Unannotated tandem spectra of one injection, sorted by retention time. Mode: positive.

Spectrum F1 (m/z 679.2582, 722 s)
mz,intensity
105.0347,7
337.1062,68
338.1055,21
365.1335,100
366.1357,14
407.3922,6
465.8581,4
469.0570,5
504.7607,5
536.8521,6
553.6466,6
611.0414,6
642.6861,5

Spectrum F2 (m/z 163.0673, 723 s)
mz,intensity
105.0330,100
117.9755,36
120.9394,25
141.9768,23

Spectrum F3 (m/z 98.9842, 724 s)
mz,intensity
87.0049,19
90.9432,7
96.0069,26
98.9839,100

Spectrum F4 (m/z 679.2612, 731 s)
mz,intensity
105.0353,5
120.0392,5
137.0948,6
233.0776,7
332.9231,6
337.1016,50
338.1055,12
339.1526,7
359.1602,6
362.9950,8
365.0790,6
365.1350,100
366.1433,15
367.1426,6
471.8256,5
533.3494,8
538.6967,5
550.6835,4
552.7549,5
571.7990,8
593.2419,5
662.5108,4

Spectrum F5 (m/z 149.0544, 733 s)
mz,intensity
77.0382,7
86.0066,8
90.9007,6
94.0297,8
105.0335,100
106.0376,7
119.0242,11
122.0211,5
131.9296,6
132.0015,6
146.8657,8

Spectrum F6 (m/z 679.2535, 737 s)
mz,intensity
231.9157,5
263.1681,6
337.1059,48
338.0777,4
338.1071,17
363.1946,5
365.1348,100
366.1442,17
366.6632,4
367.1462,7
452.9227,6
453.8087,5
466.7774,4
539.7696,5
561.9069,6
583.7247,4
584.0786,4
589.7214,5
611.7741,4
650.7137,4
663.0247,4

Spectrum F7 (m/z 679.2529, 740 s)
mz,intensity
278.7185,5
285.0620,5
286.9199,4
337.0998,63
338.1132,9
365.0673,5
365.1379,100
366.1421,20
390.9637,5
394.7093,6
415.8453,5
546.8282,5
593.9075,4

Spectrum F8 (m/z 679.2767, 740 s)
mz,intensity
247.8384,4
337.1057,60
338.0981,5
365.1375,100
366.0342,5
366.1383,23
376.8438,4
407.8242,5
465.9438,5
480.7770,4
511.2352,4
538.7910,6
541.1591,5
559.1248,6
559.3425,7
563.7739,6
574.6101,4
574.8579,7
576.7618,4
592.8137,4

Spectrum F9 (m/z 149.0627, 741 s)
mz,intensity
100.9669,1
104.9024,1
105.0332,12
106.0390,1
113.9589,1
123.9878,1
125.9571,1
135.0979,1
149.0592,100

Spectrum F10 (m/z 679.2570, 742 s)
mz,intensity
138.0988,6
175.9864,9
283.0266,4
335.8239,7
337.1054,74
337.9603,7
338.1050,10
344.8297,6
364.8393,4
364.8926,6
365.1365,100
366.1362,52
367.1369,7
371.0488,5
404.6702,6
414.4537,5
426.7813,5
498.3110,8
498.9171,4
546.6993,6
548.3738,6
676.7637,5

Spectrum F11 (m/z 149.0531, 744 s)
mz,intensity
99.0061,8
100.9413,9
105.0334,100
131.9550,9

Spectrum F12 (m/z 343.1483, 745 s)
mz,intensity
105.0325,27
149.0631,7
162.9860,5
163.0758,100
164.0772,11

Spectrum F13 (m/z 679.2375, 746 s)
mz,intensity
129.0588,6
243.0960,5
337.1043,36
338.1021,26
340.1078,6
363.9913,4
365.0869,7
365.1375,100
366.1402,18
367.1386,9
414.9693,4
428.8818,4
475.5020,5
514.1516,5
546.8720,6
569.6830,5
613.4697,6
616.1395,5

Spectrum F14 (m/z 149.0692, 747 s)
mz,intensity
84.0603,8
90.9007,5
104.8685,5
105.0341,100
106.0342,6
120.0845,4
121.9666,7
127.9898,5
130.9642,6
140.9525,5
146.9409,5

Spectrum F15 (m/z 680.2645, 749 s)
mz,intensity
106.0370,4
197.0104,5
337.1033,70
338.1076,11
365.0821,14
365.1365,100
366.1404,10
418.9413,5
468.8668,4
513.1339,5
588.6680,5
598.3694,5
625.1520,4
644.8796,8

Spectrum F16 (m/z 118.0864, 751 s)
mz,intensity
105.0209,9
118.0852,100

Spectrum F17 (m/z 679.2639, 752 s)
mz,intensity
253.2288,14
290.9153,4
337.0460,5
337.1044,51
338.1053,12
365.1356,100
366.1418,26
367.1468,4
395.3413,4
406.8366,5
622.0582,7

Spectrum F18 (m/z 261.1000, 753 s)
mz,intensity
143.1106,56
188.9221,64
223.9615,59
235.9539,100

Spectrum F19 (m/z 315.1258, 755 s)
mz,intensity
105.0326,13
149.0592,100
150.0628,13

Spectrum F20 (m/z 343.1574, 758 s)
mz,intensity
105.0335,11
163.0761,100
164.0797,12

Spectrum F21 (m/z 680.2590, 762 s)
mz,intensity
135.9687,5
314.9146,4
337.1017,48
338.1135,12
339.1016,4
365.1353,100
366.1525,14
367.0848,4
418.8022,4
427.1509,4
453.4797,5
460.8213,5
475.0384,6
511.3519,6
513.2667,5
513.4628,4
531.8195,4
554.7444,7
584.7973,7
604.4113,4
617.5739,7
637.2089,6
651.5294,5
657.9593,4

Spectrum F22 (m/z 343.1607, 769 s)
mz,intensity
105.0332,18
142.9470,5
163.0365,4
163.0747,100
164.0769,13
190.9602,5
193.0330,5
228.8839,5
264.9072,5
282.9877,5
288.8754,5

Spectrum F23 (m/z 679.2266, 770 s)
mz,intensity
337.1046,52
338.1150,5
365.1360,100
366.1394,27
367.1327,4

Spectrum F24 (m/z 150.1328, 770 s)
mz,intensity
77.0374,7
97.0068,9
105.0327,100
105.9650,9
106.0383,25
128.0201,9
131.9860,6
135.1071,11
146.0244,9
147.0689,10

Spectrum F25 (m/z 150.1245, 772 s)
mz,intensity
77.0383,7
99.0036,6
105.0337,38
106.0393,5
132.0053,8
132.0432,5
133.0017,4
135.1037,4
146.0293,3
150.1273,100

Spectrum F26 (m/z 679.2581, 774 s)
mz,intensity
243.1111,4
337.1034,56
337.8884,6
338.1099,5
365.1360,100
366.1387,22
367.0915,5
407.8643,6
542.7306,4
546.8539,4
591.7838,5
592.8249,5
601.0076,7
601.7724,5
636.7101,4

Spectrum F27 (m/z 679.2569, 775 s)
mz,intensity
97.0651,5
337.1044,33
338.1071,10
344.2797,5
365.1331,100
366.1052,5
366.1370,21
367.1381,5
426.9413,5
516.9587,5
584.7007,4
585.4850,5

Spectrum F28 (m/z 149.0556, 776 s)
mz,intensity
77.0392,2
105.0012,2
105.0350,19
106.0392,2
121.0457,2
124.0096,2
128.0177,2
135.1045,4
149.0592,100

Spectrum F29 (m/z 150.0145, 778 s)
mz,intensity
95.0437,9
99.0032,10
104.0086,7
105.0343,100
106.0393,11
118.0368,9
126.9667,10
131.9215,7
132.8225,9
135.1015,11
150.0141,32

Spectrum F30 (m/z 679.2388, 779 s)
mz,intensity
335.1899,6
337.1033,71
338.1052,16
365.1365,100
366.1387,19
367.1473,5
498.9142,4
589.9044,5
614.7475,4

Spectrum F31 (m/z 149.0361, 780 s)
mz,intensity
104.0079,9
105.0342,100
106.0364,18

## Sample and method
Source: Homo sapiens
Instrument: maXis
Material: feces
Title: Danone fermentation study
